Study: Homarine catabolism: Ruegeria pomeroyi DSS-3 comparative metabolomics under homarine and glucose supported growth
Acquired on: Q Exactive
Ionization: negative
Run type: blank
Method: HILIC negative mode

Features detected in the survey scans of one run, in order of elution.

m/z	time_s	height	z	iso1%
96.9762	1415	1.7e5	-	-
195.0881	1415	9.6e4	-	-
157.0112	1415	9.1e4	-	-
196.0621	1415	8.4e4	-	-
80.0120	1415	6.5e4	-	-
96.9684	1415	2.5e5	-	-
211.0622	1415	1.2e5	-	-
82.9598	1415	1.1e5	-	-
243.0998	1415	1.1e5	-	-
64.0180	1415	8.4e4	-	-
76.9687	1416	2.8e5	-	-
158.9077	1416	8.8e4	-	-
84.0205	1416	6.5e4	-	-
190.0727	1417	2.6e5	-	-
96.0554	1417	2.4e5	-	-
186.0777	1417	2.1e5	-	-
134.0713	1417	2.1e5	-	-
184.0620	1417	1.5e5	-	-
164.0650	1417	1.2e5	-	-
119.0603	1417	1.2e5	-	-
262.0943	1417	8.7e4	-	-
165.0491	1417	8.1e4	-	-
206.9518	1417	7.8e4	-	-
328.9251	1417	6.3e4	-	-
215.0737	1418	2.2e5	-	-
214.0794	1418	1.5e5	-	-
135.0665	1418	1.3e5	-	-
215.0569	1418	1.2e5	-	-
178.0726	1418	9.3e4	-	-
260.0790	1418	9.0e4	-	-
215.0680	1418	8.5e4	-	-
237.0990	1418	5.8e4	-	-
117.0195	1419	2.4e5	-	-
164.0820	1419	1.7e5	-	-
176.0820	1419	1.6e5	-	-
148.0142	1419	1.3e5	-	-
162.0776	1419	1.3e5	-	-
246.0994	1419	1.3e5	-	-
154.9464	1419	8.6e4	-	-
229.0839	1419	8.3e4	-	-
61.0368	1419	7.3e4	-	-
135.0553	1420	3.5e5	-	-
92.0322	1420	2.1e5	-	-
141.0004	1420	1.6e5	-	-
121.0283	1420	1.5e5	-	-
158.0462	1420	1.3e5	-	-
194.0677	1420	1.0e5	-	-
172.9760	1420	9.9e4	-	-
63.9994	1420	8.3e4	-	-
192.0519	1420	7.7e4	-	-
122.0542	1420	7.4e4	-	-
200.0572	1421	1.8e5	-	-
61.0359	1421	1.4e5	-	-
102.9874	1421	9.8e4	-	-
185.0824	1421	9.6e4	-	-
259.0949	1421	8.0e4	-	-
155.0354	1421	7.9e4	-	-
162.0493	1421	7.4e4	-	-
107.0602	1421	6.0e4	-	-
61.0089	1422	8.8e4	-	-
258.0996	1422	8.2e4	-	-
106.0158	1423	1.2e5	-	-
61.0142	1423	9.5e4	-	-
200.0935	1424	7.5e4	-	-
204.0409	1424	6.2e4	-	-
201.0775	1425	3.4e5	-	-
216.0885	1425	2.4e5	-	-
149.0540	1425	2.2e5	-	-
160.0619	1425	1.7e5	-	-
219.0883	1425	1.7e5	-	-
230.0680	1425	1.6e5	-	-
191.0931	1425	1.6e5	-	-
119.0351	1425	1.4e5	-	-
61.0151	1425	1.4e5	-	-
146.0543	1425	1.4e5	-	-
117.0446	1425	1.3e5	-	-
144.0193	1425	1.2e5	-	-
174.0776	1425	1.2e5	-	-
113.0232	1425	9.3e4	-	-
61.0260	1425	9.1e4	-	-
229.0727	1425	8.9e4	-	-
234.0629	1425	8.9e4	-	-
151.0696	1425	8.8e4	-	-
123.0664	1425	8.4e4	-	-
120.0272	1425	8.3e4	-	-
146.0457	1425	8.2e4	-	-
215.0932	1425	7.8e4	-	-
239.0782	1425	7.6e4	-	-
107.0113	1425	7.4e4	-	-
147.0302	1426	3.1e5	-	-
159.0303	1426	2.4e5	-	-
173.0824	1426	2.0e5	-	-
204.0885	1426	1.3e5	-	-
230.1044	1426	9.4e4	-	-
158.0714	1426	8.3e4	-	-
250.0944	1426	8.1e4	-	-
218.0679	1427	2.0e5	-	-
115.0289	1427	1.4e5	-	-
110.0366	1427	9.8e4	-	-
127.0389	1427	5.7e4	-	-
